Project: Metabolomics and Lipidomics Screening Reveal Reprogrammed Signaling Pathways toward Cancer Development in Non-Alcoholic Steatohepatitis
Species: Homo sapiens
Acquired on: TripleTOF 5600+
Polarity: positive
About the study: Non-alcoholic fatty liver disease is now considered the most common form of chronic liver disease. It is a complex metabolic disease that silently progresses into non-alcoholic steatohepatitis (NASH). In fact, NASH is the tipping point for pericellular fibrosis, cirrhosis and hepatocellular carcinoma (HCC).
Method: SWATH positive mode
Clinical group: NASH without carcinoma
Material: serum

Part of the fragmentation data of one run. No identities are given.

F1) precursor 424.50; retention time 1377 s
Tall (25-100%) at m/z 421.340 419.354 415.356 413.339 407.333 406.380 405.375 403.357 389.344 283.262.
Medium (5-25%) at m/z 417.361 416.366 414.347 402.354 401.341 397.342 391.356 385.317.

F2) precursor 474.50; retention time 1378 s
Tall (25-100%) at m/z 469.393 467.383 465.373 460.387 459.383 457.367 451.371 442.376 441.374 434.364 433.368 416.361 415.355 283.263.
Medium (5-25%) at m/z 463.369 461.388 431.384 417.368.

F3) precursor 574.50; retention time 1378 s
Tall (25-100%) at m/z 564.431 563.428 561.483 559.469 558.460 557.455 317.268 299.257 281.247 263.235.
Medium (5-25%) at m/z 565.438 562.487 560.467 559.374 551.366 523.442 339.247 282.251.

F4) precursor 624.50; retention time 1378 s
Tall (25-100%) at m/z 617.458 612.182 611.179 610.179 609.462 608.472 607.430 606.418 605.408 594.480 593.474 591.455 577.470 575.461 573.456 557.446 355.065 281.245.

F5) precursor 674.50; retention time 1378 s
Tall (25-100%) at m/z 664.453 663.452 607.384 495.266.
Medium (5-25%) at m/z 665.457 652.493 651.456 608.391 552.335 551.330 496.268 439.209 310.279 309.279.
Short (0-5%) at m/z 672.544 661.435 653.489 609.391.

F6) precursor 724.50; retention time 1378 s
Tall (25-100%) at m/z 717.455 715.492 663.464 310.278 309.278.
Medium (5-25%) at m/z 721.494 716.548 715.399 710.528 708.532 707.585 704.590 703.595 703.431 701.453 701.405 664.470 184.073.

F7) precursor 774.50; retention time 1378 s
Tall (25-100%) at m/z 767.615 762.493 761.498 759.579 758.563 309.279 184.073.
Medium (5-25%) at m/z 767.529 765.510 761.203 760.601 758.208 755.513 753.575 751.593 310.287.
Short (0-5%) at m/z 763.493 757.575.

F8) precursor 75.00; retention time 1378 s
Tall (25-100%) at m/z 61.038 60.045 59.050.
Medium (5-25%) at m/z 72.045 70.066 69.046 67.053 65.041 63.998 63.025 58.067 57.038 55.055 53.039 53.004 51.023 50.018.
Short (0-5%) at m/z 60.081.

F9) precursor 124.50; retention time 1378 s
Tall (25-100%) at m/z 122.096 121.085 120.079 109.076 109.010 108.080 107.067 106.064 93.054 91.055 79.054 78.034 77.038 73.064 65.038 60.044 59.048 55.054.

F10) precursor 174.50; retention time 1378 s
Tall (25-100%) at m/z 158.155 135.116.
Medium (5-25%) at m/z 172.103 170.096 163.149 159.159 158.098 153.128 149.023 107.085 102.092 95.086 93.065 81.070 79.055 69.071 57.071 55.054.

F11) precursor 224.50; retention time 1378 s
Tall (25-100%) at m/z 207.176 205.160 197.190 189.164 163.150 149.025 135.118 133.103 123.118 121.102 119.087 107.086 95.086 93.070 81.071 79.055 69.070 67.055.

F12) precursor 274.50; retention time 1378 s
Tall (25-100%) at m/z 263.237 245.227 149.024 95.085 81.069 67.054.
Medium (5-25%) at m/z 270.278 251.202 155.143 133.101 123.117 121.101 109.101 83.085 71.085 69.070 57.070 55.054.

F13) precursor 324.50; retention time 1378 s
Tall (25-100%) at m/z 282.248 281.247 263.235.
Medium (5-25%) at m/z 319.272 313.269 299.256 283.256 264.239 245.227 221.209 155.141 133.098 111.113 109.101 95.084 83.085 81.069 69.069.

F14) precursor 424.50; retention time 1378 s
Tall (25-100%) at m/z 415.359 413.342 407.350 405.375 403.356 389.341 283.265.
Medium (5-25%) at m/z 421.327 420.355 419.354 414.348 409.356 406.374 401.343 395.337 391.358 171.139 161.133.

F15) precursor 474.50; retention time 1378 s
Tall (25-100%) at m/z 469.393 460.389 459.384 442.375 441.375 434.374 433.369 431.385 417.369 415.357 283.264.
Medium (5-25%) at m/z 461.391 457.365 451.378 445.366 416.363 405.371 309.278.

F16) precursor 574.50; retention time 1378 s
Tall (25-100%) at m/z 564.432 563.430 562.492 561.488 560.473 559.474 558.464 557.459.
Medium (5-25%) at m/z 565.434 561.398 559.379 557.361 553.396 551.373 517.455 339.251 317.270 281.250.

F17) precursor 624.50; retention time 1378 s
Tall (25-100%) at m/z 619.479 617.453 615.446 613.434 611.181 610.180 609.447 608.463 607.424 605.413 355.067.
Medium (5-25%) at m/z 613.187 612.177 606.425 601.379 593.472 575.464 573.473.

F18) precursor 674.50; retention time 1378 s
Tall (25-100%) at m/z 664.454 663.456 607.389 551.331 495.268 309.282.
Medium (5-25%) at m/z 666.457 665.447 653.493 652.490 651.461 635.475 608.395 552.340 496.269 439.202 310.284.
Short (0-5%) at m/z 429.090.

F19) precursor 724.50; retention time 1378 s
Tall (25-100%) at m/z 717.458 714.535 704.562 702.540 701.422 664.456 663.451 309.283.
Medium (5-25%) at m/z 718.491 718.441 713.440 711.522 703.573 703.401 608.381 441.362 221.141 184.073.

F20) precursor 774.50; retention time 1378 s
Tall (25-100%) at m/z 762.472 761.482 759.578 758.571 309.282 184.073.
Medium (5-25%) at m/z 770.524 767.556 765.560 762.609 760.580 759.208 757.550 755.555 751.644 310.281 281.050.
Short (0-5%) at m/z 767.515.

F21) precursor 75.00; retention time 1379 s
Tall (25-100%) at m/z 61.036 60.044 59.050.
Medium (5-25%) at m/z 72.081 72.043 70.063 69.043 65.038 58.063 56.049 53.038 53.001 51.022.
Short (0-5%) at m/z 68.046 60.081 58.028 55.054 52.030.

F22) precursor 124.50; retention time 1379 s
Tall (25-100%) at m/z 122.096 121.029 120.079 114.090 109.076 109.011 108.083 107.071 106.065 93.059 92.048 91.054 77.037 73.065 65.038 60.045 59.051 55.055.

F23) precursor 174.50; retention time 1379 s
Tall (25-100%) at m/z 158.156.
Medium (5-25%) at m/z 170.098 163.150 161.136 159.158 158.098 152.146 149.026 135.113 107.087 102.092 93.066 91.053 81.071 73.066 69.071 57.071 55.055.

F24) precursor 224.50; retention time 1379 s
Tall (25-100%) at m/z 207.175 205.160 197.191 189.165 163.149 149.024 135.117 133.100 123.118 121.101 119.086 109.102 107.087 95.086 93.070 81.070 79.054 67.055.

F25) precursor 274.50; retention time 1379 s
Tall (25-100%) at m/z 263.235 149.023.
Medium (5-25%) at m/z 270.278 251.200 245.226 161.131 155.143 150.028 141.126 133.101 123.116 121.099 97.101 95.085 81.070 69.070 67.054 57.070.

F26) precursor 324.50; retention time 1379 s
Tall (25-100%) at m/z 299.258 282.253 281.248 263.237.
Medium (5-25%) at m/z 319.272 312.359 283.259 264.243 245.226 207.173 175.147 155.143 151.106 135.117 97.101 95.085 83.085 57.071.

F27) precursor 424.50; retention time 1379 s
Tall (25-100%) at m/z 421.341 419.367 415.354 413.339 407.357 406.379 405.375 403.357 401.343 391.352 389.342 283.264.
Medium (5-25%) at m/z 417.368 416.360 414.348 407.323 404.357 390.343.

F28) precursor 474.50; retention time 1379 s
Tall (25-100%) at m/z 469.392 461.391 460.385 459.380 451.375 442.373 441.369 433.368 431.369 417.367 415.356 283.261.
Medium (5-25%) at m/z 467.378 465.373 457.366 434.366 413.359 309.276.

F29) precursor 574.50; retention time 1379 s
Tall (25-100%) at m/z 564.428 563.425 562.483 561.483 559.468 557.450 557.356 317.266 281.245.
Medium (5-25%) at m/z 565.440 560.470 559.363 558.453 555.438 551.468 533.448 339.246 279.229.

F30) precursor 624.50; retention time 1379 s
Tall (25-100%) at m/z 618.458 617.449 616.459 615.453 612.186 611.189 610.183 609.463 608.436 607.434 606.420 605.420 603.414 591.450 355.071 309.279.
Medium (5-25%) at m/z 619.460 614.439.
